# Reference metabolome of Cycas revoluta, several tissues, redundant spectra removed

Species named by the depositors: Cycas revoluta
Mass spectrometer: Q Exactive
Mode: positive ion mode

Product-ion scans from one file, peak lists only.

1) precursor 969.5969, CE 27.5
(128.9850,0.04); (241.1106,0.15); (257.8028,0.04); (259.1208,0.38); (298.1094,0.04); (331.1523,0.05); (349.1685,0.47); (367.1784,0.80); (385.1887,0.07); (423.3184,0.04); (659.3826,1.00); (663.9663,0.04); (759.5787,0.04)

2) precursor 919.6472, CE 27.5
(79.8907,0.01); (224.8356,0.01); (232.8791,0.01); (254.0373,0.01); (919.6465,1.00)

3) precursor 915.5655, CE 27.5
(185.0488,0.02); (199.0645,0.03); (203.0585,0.04); (217.0744,0.08); (223.0277,0.02); (237.0435,0.03); (267.0908,0.02); (280.0981,0.04); (331.1571,0.15); (349.1682,1.00); (350.1723,0.03); (367.1791,0.05); (372.1838,0.04); (623.3613,0.55); (624.3643,0.02)

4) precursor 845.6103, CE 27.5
(67.0549,0.01); (81.0708,0.01); (92.0858,0.01); (559.3986,0.01); (576.9766,0.01); (577.4081,0.01); (845.6108,1.00)

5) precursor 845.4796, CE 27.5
(67.0549,0.04); (79.0548,0.03); (81.0704,0.05); (83.0861,0.03); (89.0902,0.02); (95.0861,0.04); (96.0895,0.02); (107.0857,0.02); (121.1015,0.03); (164.1958,0.02); (312.6960,0.02); (500.2245,0.03); (717.9308,0.03); (845.4806,1.00)

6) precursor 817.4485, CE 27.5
(73.9262,0.02); (136.9654,0.03); (532.2526,0.03); (604.3723,0.03); (634.3130,0.03); (817.4476,1.00)

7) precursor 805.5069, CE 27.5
(57.0708,0.04); (61.0294,0.04); (69.0704,0.03); (81.0703,0.04); (85.0290,0.05); (91.0392,0.03); (97.0286,0.04); (135.9822,0.03); (232.9468,0.03); (299.1846,0.02); (370.7348,0.02); (497.3082,0.03); (524.9308,0.04); (531.2605,0.05); (787.4868,0.05); (805.5044,1.00)

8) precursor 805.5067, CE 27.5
(59.0082,0.02); (61.0292,0.03); (65.9944,0.01); (67.0550,0.04); (69.0343,0.02); (69.0705,0.02); (73.0288,0.02); (80.8943,0.02); (81.0344,0.02); (81.0704,0.03); (85.0288,0.03); (86.8624,0.01); (91.0544,0.02); (92.0938,0.02); (97.0286,0.02); (184.0734,0.02); (249.0872,0.02); (264.8512,0.02); (493.2760,0.02); (525.2712,0.02); (805.5050,1.00)

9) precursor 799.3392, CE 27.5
(201.0659,0.02); (202.0734,0.11); (217.0969,0.11); (233.0918,0.08); (257.0915,0.22); (261.0864,1.00); (285.0864,0.31); (313.0811,0.21); (331.0917,0.27); (398.1700,0.22); (428.2179,0.03); (468.1753,0.21); (482.1946,0.02); (607.2748,0.02); (619.2755,0.08); (637.2840,0.04)

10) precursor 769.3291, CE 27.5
(124.0758,0.04); (225.1023,0.05); (226.1096,0.04); (241.1328,0.07); (259.1436,0.07); (284.1153,0.05); (285.1227,0.85); (362.1856,0.08); (376.1264,0.04); (378.1801,0.15); (380.1955,0.15); (391.1534,0.07); (406.1754,0.88); (408.1914,0.32); (426.2024,0.06); (452.1807,1.00); (482.1905,0.14); (703.2924,0.08); (715.2961,0.08); (733.3063,0.24); (751.3171,0.31); (769.3279,0.32)

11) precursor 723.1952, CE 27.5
(381.0787,1.00)

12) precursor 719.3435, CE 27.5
(67.0548,0.03); (95.0860,0.02); (225.1381,0.06); (237.1385,0.02); (251.0807,0.02); (418.1773,0.02); (432.1957,0.02); (433.2005,0.03); (447.2184,0.12); (475.2114,0.29); (476.2197,0.05); (535.2328,0.19); (549.2474,0.02); (561.2499,0.13); (562.2542,0.06); (621.2714,0.22); (622.2780,1.00)

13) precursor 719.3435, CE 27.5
(67.0550,0.03); (92.0870,0.04); (174.9271,0.02); (221.1266,0.02); (223.1230,0.03); (225.1047,0.02); (237.1387,0.02); (249.1372,0.02); (406.1572,0.02); (417.1703,0.04); (431.1841,0.02); (433.1976,0.04); (447.2164,0.11); (475.2125,0.42); (476.2195,0.09); (535.2322,0.25); (561.2480,0.04); (562.2512,0.14); (621.2693,0.14); (621.4682,0.02); (622.2787,1.00)

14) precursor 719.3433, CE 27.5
(81.0705,0.05); (92.0863,0.05); (225.1387,0.06); (403.1499,0.03); (417.1698,0.05); (418.1771,0.02); (431.1846,0.03); (432.1922,0.02); (433.1985,0.02); (447.2182,0.13); (475.2127,0.26); (476.2198,0.02); (535.2324,0.17); (547.2291,0.02); (561.2457,0.06); (562.2531,0.02); (563.2650,0.03); (621.2689,0.14); (622.2777,1.00)

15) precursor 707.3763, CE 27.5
(63.9268,0.02); (81.0702,0.02); (93.0700,0.02); (461.8916,0.03); (470.9766,0.02); (595.5237,0.03); (707.3748,1.00)

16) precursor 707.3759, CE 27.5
(55.0550,0.02); (68.0891,0.02); (87.0446,0.04); (95.0858,0.05); (98.8915,0.02); (129.1593,0.02); (158.0109,0.02); (184.0731,0.03); (271.9944,0.02); (338.9377,0.02); (398.7416,0.02); (476.0966,0.02); (604.0392,0.02); (707.3778,1.00)

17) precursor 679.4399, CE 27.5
(137.0595,0.03); (215.1126,0.04); (233.1220,0.02); (243.1439,0.02); (253.1283,0.03); (257.1230,0.02); (271.1402,0.05); (333.1900,0.05); (351.2135,1.00); (369.2109,0.05)

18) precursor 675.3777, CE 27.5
(56.9655,0.13); (195.0678,0.02); (199.0640,0.03); (213.0793,0.21); (217.0751,0.04); (225.0785,0.06); (231.0900,0.38); (239.0946,0.05); (243.0904,0.06); (251.0940,0.13); (257.1060,0.05); (269.1054,1.00); (287.1159,0.96); (292.1216,0.05); (463.2358,0.74)

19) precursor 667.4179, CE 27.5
(62.0737,0.01); (93.0704,0.01); (170.7905,0.01); (297.7559,0.01); (388.1931,0.01); (667.4171,1.00)

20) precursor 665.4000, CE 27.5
(77.9695,0.03); (116.9924,0.03); (227.1017,0.04); (229.1170,0.04); (285.1065,0.04); (318.1047,0.02); (333.2047,0.04); (337.1748,0.03); (355.1850,1.00); (373.1834,0.02)

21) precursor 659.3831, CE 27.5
(56.9656,0.39); (189.0432,0.08); (199.0636,0.09); (203.0587,0.10); (213.0792,0.23); (217.0743,0.20); (225.0791,0.11); (231.0900,0.31); (243.0895,0.09); (251.0936,0.11); (255.0897,0.23); (257.1063,0.08); (267.0897,0.32); (269.1053,1.00); (273.0999,0.20); (285.1003,0.51); (287.1159,0.52); (349.1677,0.25); (367.1783,0.53); (385.1893,0.11); (561.3082,0.09); (659.3823,0.48)

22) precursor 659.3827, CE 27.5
(56.9656,0.71); (171.0326,0.13); (185.0486,0.12); (189.0435,0.15); (199.0638,0.15); (203.0590,0.22); (213.0793,0.19); (217.0746,0.34); (225.0792,0.14); (231.0898,0.29); (243.0899,0.12); (251.0943,0.11); (255.0900,0.46); (267.0898,0.61); (269.1056,0.97); (273.1002,0.36); (285.1006,0.90); (287.1163,0.48); (331.1568,0.14); (349.1700,0.50); (367.1788,1.00); (659.3823,0.70)

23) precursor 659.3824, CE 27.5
(56.9655,0.13); (128.9860,0.04); (146.9962,0.06); (161.0118,0.02); (185.0477,0.03); (189.0435,0.04); (203.0589,0.06); (205.0749,0.02); (217.0740,0.03); (223.0842,0.05); (237.0423,0.03); (239.0954,0.04); (255.0542,0.03); (255.0883,0.03); (257.1051,0.02); (273.1006,0.03); (331.1577,0.29); (349.1682,1.00); (367.1786,0.25); (659.3828,0.20)

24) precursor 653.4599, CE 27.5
(55.9753,0.01); (67.0552,0.01); (69.0707,0.01); (81.0705,0.01); (93.0702,0.01); (95.0504,0.01); (188.9244,0.01); (396.8275,0.01); (532.6856,0.01); (642.9630,0.01); (653.4589,1.00)

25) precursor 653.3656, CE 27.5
(83.9364,0.01); (86.0970,0.01); (154.9286,0.01); (295.3686,0.01); (296.8562,0.01); (552.0122,0.01); (653.3649,1.00)

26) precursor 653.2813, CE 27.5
(187.0864,0.06); (199.0498,0.06); (215.0817,0.06); (217.0616,0.05); (259.0707,0.09); (277.0814,1.00); (348.1336,0.06); (362.1496,0.07); (376.1288,0.05); (378.1807,0.08); (382.1384,0.07); (391.1520,0.18); (404.1593,0.07); (406.1755,0.49); (414.1645,0.17); (450.1647,0.11); (468.1752,0.32); (498.1860,0.22); (516.1967,0.05); (605.2606,0.12); (635.2708,0.61); (653.2812,0.18)

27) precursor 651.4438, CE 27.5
(92.0867,0.01); (365.2310,0.01); (651.4435,1.00)

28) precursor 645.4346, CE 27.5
(77.0088,0.03); (185.0653,0.08); (186.0671,0.02); (187.0627,0.04); (203.0762,0.02); (225.1328,0.02); (243.1437,0.21); (244.1456,0.07); (245.1415,0.11); (261.1550,0.05); (262.1554,0.03); (263.1520,0.05); (281.1227,0.03); (282.1282,0.03); (283.1240,0.02); (333.2030,1.00); (334.2068,0.14); (335.2220,0.05); (351.2005,0.23); (352.2029,0.12); (353.1992,0.19)

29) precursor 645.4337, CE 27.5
(55.0549,0.02); (55.0852,0.02); (56.0133,0.02); (81.0702,0.03); (105.0701,0.05); (134.8951,0.02); (134.9405,0.02); (154.8454,0.02); (184.9168,0.02); (229.2027,0.02); (248.1553,0.02); (499.4803,0.03); (515.8626,0.02); (645.4328,1.00)

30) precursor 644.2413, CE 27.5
(136.0617,1.00); (268.1035,0.16)

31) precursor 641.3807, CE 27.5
(67.0549,0.05); (79.0545,0.03); (81.0702,0.05); (93.0703,0.05); (95.0855,0.03); (105.0703,0.03); (107.0177,0.02); (148.0340,0.02); (238.1150,0.03); (268.8022,0.03); (279.0097,0.03); (279.1954,0.02); (302.7581,0.03); (471.0335,0.03); (592.8204,0.02); (641.3826,1.00)

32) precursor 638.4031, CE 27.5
(333.2030,1.00)

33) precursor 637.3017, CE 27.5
(81.0702,0.05); (92.0943,0.08); (117.0716,0.03); (133.8255,0.04); (209.1079,0.04); (223.1227,0.04); (356.9029,0.03); (476.2210,0.14); (562.2523,0.17); (563.2640,0.04); (577.2783,0.05); (637.3002,1.00)

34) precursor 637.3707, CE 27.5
(55.0551,0.01); (57.0709,0.01); (67.0549,0.01); (69.0707,0.01); (70.8889,0.01); (79.0547,0.01); (81.0704,0.01); (91.0547,0.01); (93.0704,0.01); (95.0495,0.01); (99.0813,0.01); (105.0703,0.01); (107.0864,0.01); (145.1016,0.01); (149.0966,0.01); (295.2284,0.01); (499.2320,0.01); (522.3893,0.01); (637.3702,1.00)

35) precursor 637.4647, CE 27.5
(67.0549,0.01); (79.0547,0.01); (81.0704,0.02); (93.0703,0.01); (119.0859,0.01); (637.4642,1.00)

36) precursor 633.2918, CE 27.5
(108.0446,0.04); (138.0911,0.04); (168.0654,0.06); (199.0865,0.03); (211.0863,0.10); (225.1017,0.09); (227.0809,0.04); (239.1174,0.14); (241.0965,0.05); (253.0966,0.11); (255.1119,0.04); (267.1122,0.24); (281.0913,0.04); (295.1072,0.12); (297.1226,0.08); (313.1177,0.56); (323.1024,0.07); (341.1126,0.58); (342.1193,0.05); (359.1232,0.11); (373.1387,1.00); (601.2645,0.10)

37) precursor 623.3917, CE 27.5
(315.1927,0.01); (331.1881,0.02); (405.2032,0.01); (417.1714,0.01); (432.1915,0.01); (433.2008,0.01); (519.2368,0.02); (563.2646,0.01); (623.3900,1.00)

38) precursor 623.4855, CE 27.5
(67.0549,0.01); (81.0705,0.01); (92.0856,0.01); (195.9804,0.01); (259.0684,0.01); (358.3137,0.01); (368.1823,0.02); (375.4404,0.02); (427.6555,0.02); (466.1169,0.01); (623.4849,1.00)

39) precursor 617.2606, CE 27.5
(106.0655,0.04); (134.0601,0.03); (162.0547,0.10); (199.1226,0.05); (200.1306,0.05); (241.1330,0.12); (258.1359,0.04); (259.1436,1.00); (285.1234,0.02); (350.1502,0.02); (352.2013,0.03); (365.1715,0.04); (380.1960,0.24); (382.2119,0.48); (425.1938,0.02); (426.2015,0.43); (456.2114,0.10); (587.2484,0.17); (617.2585,0.50)

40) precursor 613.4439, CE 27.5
(50.9648,0.02); (105.0700,0.03); (595.4384,0.17); (613.4429,1.00)

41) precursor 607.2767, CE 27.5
(124.0756,0.04); (285.1230,0.05); (288.1124,0.03); (317.1519,0.07); (336.1327,0.03); (347.1252,0.03); (348.1322,0.03); (363.1570,0.03); (364.1644,0.10); (376.1654,0.11); (378.1793,0.08); (391.1506,0.05); (394.1754,0.04); (396.1909,0.12); (422.1702,0.69); (423.1737,0.12); (424.1785,0.11); (442.1952,0.04); (468.1758,0.56); (469.1788,0.12); (470.1818,0.10); (607.2745,1.00)

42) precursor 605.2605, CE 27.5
(285.1236,0.04); (288.1118,0.06); (302.1292,0.03); (305.1519,0.04); (317.1514,0.11); (336.1351,0.03); (347.1255,0.04); (348.1329,0.05); (361.1430,0.05); (362.1510,0.03); (363.1587,0.03); (364.1648,0.14); (376.1272,0.05); (376.1666,0.12); (390.1449,0.03); (391.1515,0.06); (392.1607,0.03); (394.1766,0.04); (422.1701,1.00); (423.1747,0.03); (468.1758,0.99); (605.2596,0.64)

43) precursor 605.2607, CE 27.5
(122.0601,0.06); (154.0860,0.11); (180.1015,0.15); (201.0654,0.17); (202.0734,0.08); (208.0966,0.15); (215.0813,0.07); (217.0968,0.32); (235.1070,0.12); (241.0970,0.07); (243.0760,0.16); (257.1278,0.09); (261.0865,1.00); (273.1230,0.06); (283.1066,0.06); (287.1019,0.13); (301.1176,0.49); (424.1852,0.08); (442.1964,0.25); (450.1650,0.18); (468.1755,0.59); (605.2593,0.75)

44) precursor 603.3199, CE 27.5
(56.9655,0.26); (149.0237,0.04); (189.0435,0.05); (193.0504,0.06); (203.0591,0.08); (211.0640,0.08); (213.0797,0.42); (214.0506,0.08); (229.0753,0.06); (231.0901,0.69); (241.0746,0.08); (252.0653,0.07); (259.0841,0.06); (269.0675,0.07); (270.0777,0.07); (279.1266,0.06); (288.0887,0.05); (303.1257,0.13); (321.1366,0.55); (339.1474,1.00); (357.1577,0.09); (603.3176,0.65)

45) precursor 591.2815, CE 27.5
(55.0187,0.02); (140.0708,0.03); (148.0757,0.04); (168.0654,0.04); (199.0864,0.04); (201.1021,0.06); (214.1099,0.02); (215.1176,0.05); (225.1017,0.04); (227.1174,0.08); (229.0964,0.03); (243.1125,0.03); (255.1122,0.19); (269.1280,0.05); (274.1308,0.02); (297.1226,0.06); (302.1257,0.03); (315.1333,1.00); (316.1385,0.03); (396.1917,0.04); (424.1860,0.08); (547.2552,0.06)

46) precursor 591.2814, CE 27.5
(124.0755,0.04); (138.0910,0.06); (214.0860,0.06); (285.1234,0.06); (310.1185,0.04); (316.1174,0.07); (319.1667,0.06); (322.1179,0.04); (334.1909,0.04); (346.1535,0.04); (347.1619,0.05); (362.1131,0.06); (362.1855,0.09); (378.1803,0.22); (380.1957,0.16); (406.1752,0.84); (407.1779,0.05); (408.1885,0.06); (426.2000,0.06); (452.1807,0.66); (453.1842,0.04); (591.2801,1.00)

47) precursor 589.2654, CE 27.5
(167.0698,0.08); (257.1280,0.04); (263.1049,0.02); (265.1178,0.04); (285.1235,0.03); (310.1174,0.06); (319.1675,0.06); (322.1184,0.04); (333.1435,0.06); (334.1900,0.03); (336.1344,0.04); (346.1531,0.03); (347.1617,0.05); (362.1120,0.08); (376.1278,0.03); (378.1805,0.27); (380.1958,0.03); (406.1752,1.00); (407.1792,0.02); (452.1806,0.77); (468.2102,0.03); (589.2642,0.56)

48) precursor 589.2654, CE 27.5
(285.1221,0.04); (310.1177,0.06); (318.1602,0.03); (319.1676,0.09); (322.1190,0.06); (334.1904,0.03); (336.1325,0.04); (346.1547,0.03); (347.1621,0.05); (348.1331,0.02); (362.1122,0.08); (362.1824,0.03); (376.1279,0.05); (378.1807,0.25); (391.1535,0.03); (406.1753,1.00); (407.1785,0.03); (452.1807,0.97); (453.1829,0.02); (589.2635,0.55)

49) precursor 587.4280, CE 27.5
(139.9963,0.02); (206.8378,0.02); (587.4270,1.00)

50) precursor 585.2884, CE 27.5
(83.0109,0.11); (84.0186,0.05); (95.0109,0.15); (96.0185,0.13); (97.0263,0.04); (156.0393,0.05); (166.0226,0.04); (183.0275,0.04); (184.0347,0.15); (185.0416,0.25); (201.0372,0.30); (203.0528,0.23); (223.1302,0.05); (259.0781,0.22); (331.0990,0.35); (345.1154,0.04); (359.1309,0.05); (389.1011,0.04); (431.1894,0.34); (457.2025,0.32); (499.2145,1.00); (567.2754,0.14)

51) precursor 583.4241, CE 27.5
(56.9656,0.21); (72.9602,0.02); (293.1783,0.09); (311.1886,0.80); (327.1837,0.03); (329.1992,1.00); (347.2097,0.14); (352.2158,0.05); (583.4236,0.23)

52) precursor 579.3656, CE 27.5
(55.0550,0.02); (81.0705,0.02); (92.0937,0.02); (109.1013,0.02); (220.9194,0.01); (274.1372,0.01); (443.8051,0.01); (478.8875,0.01); (561.8657,0.01); (579.3641,1.00)

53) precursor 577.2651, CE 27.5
(288.1118,0.06); (302.1284,0.03); (305.1515,0.03); (317.1512,0.07); (336.1331,0.03); (347.1266,0.04); (348.1337,0.03); (350.1482,0.02); (362.1507,0.03); (363.1570,0.04); (364.1648,0.08); (376.1218,0.04); (376.1689,0.07); (378.1799,0.05); (390.1447,0.03); (391.1504,0.04); (394.1760,0.04); (396.1906,0.23); (422.1700,1.00); (440.1807,0.08); (559.2540,0.33); (577.2673,0.18)

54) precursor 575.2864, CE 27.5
(55.0187,0.03); (140.0703,0.03); (148.0755,0.05); (168.0652,0.04); (199.0864,0.04); (215.1178,0.02); (225.1016,0.05); (227.1173,0.05); (243.1120,0.02); (255.1122,0.18); (269.1278,0.05); (287.1385,0.03); (297.1228,0.07); (299.1381,0.02); (315.1333,1.00); (316.1406,0.04); (382.2104,0.02); (575.2865,0.04)

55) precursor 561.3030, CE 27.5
(67.0549,0.01); (81.0706,0.01); (93.0701,0.01); (561.3023,1.00)

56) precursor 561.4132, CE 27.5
(53.0394,0.01); (65.0280,0.01); (67.0548,0.03); (71.0861,0.02); (79.0547,0.03); (81.0340,0.02); (81.0705,0.03); (93.0706,0.04); (95.0860,0.02); (98.9494,0.02); (127.1372,0.02); (135.1170,0.02); (179.1438,0.03); (190.7846,0.02); (249.1864,0.02); (267.1970,0.03); (288.6957,0.02); (367.6721,0.02); (432.1605,0.02); (561.4120,1.00)

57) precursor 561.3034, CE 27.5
(67.0549,0.02); (79.0544,0.01); (81.0704,0.01); (93.0704,0.01); (135.0438,0.02); (561.3020,1.00)

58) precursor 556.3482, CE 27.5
(67.0548,0.03); (69.0705,0.03); (81.0705,0.03); (89.0388,0.06); (95.0858,0.03); (117.0336,0.29); (135.0441,0.02); (145.0282,0.89); (149.0596,0.12); (177.0543,1.00); (327.2514,0.05); (503.2983,0.08); (521.3104,0.10)

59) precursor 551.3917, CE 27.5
(55.0551,0.02); (81.0703,0.02); (91.0545,0.02); (93.0698,0.01); (206.9823,0.02); (219.9328,0.01); (224.8811,0.01); (358.1225,0.02); (493.3392,0.02); (551.3900,1.00)

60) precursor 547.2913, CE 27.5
(124.0755,0.03); (137.0595,0.35); (138.0628,0.08); (138.0910,0.02); (306.1593,0.03); (322.1900,0.02); (336.2045,0.02); (348.1705,0.03); (349.1781,0.11); (350.1484,0.03); (364.2014,0.11); (366.1808,0.02); (378.1466,0.02); (378.2171,0.02); (380.1960,0.07); (382.2112,0.11); (392.1593,0.03); (393.1672,0.04); (408.1908,1.00); (409.1942,0.02); (547.2904,0.66)

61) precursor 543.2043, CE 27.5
(136.0617,1.00); (268.1035,0.17)

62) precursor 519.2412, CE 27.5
(137.0597,0.01); (203.0526,0.01); (241.0727,0.01); (259.0803,0.02); (357.1866,0.05); (487.2126,0.02); (519.2407,1.00)

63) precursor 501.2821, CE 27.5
(67.0550,0.02); (69.0707,0.01); (81.0705,0.02); (93.0706,0.01); (105.0702,0.01); (336.8958,0.01); (501.2820,1.00)
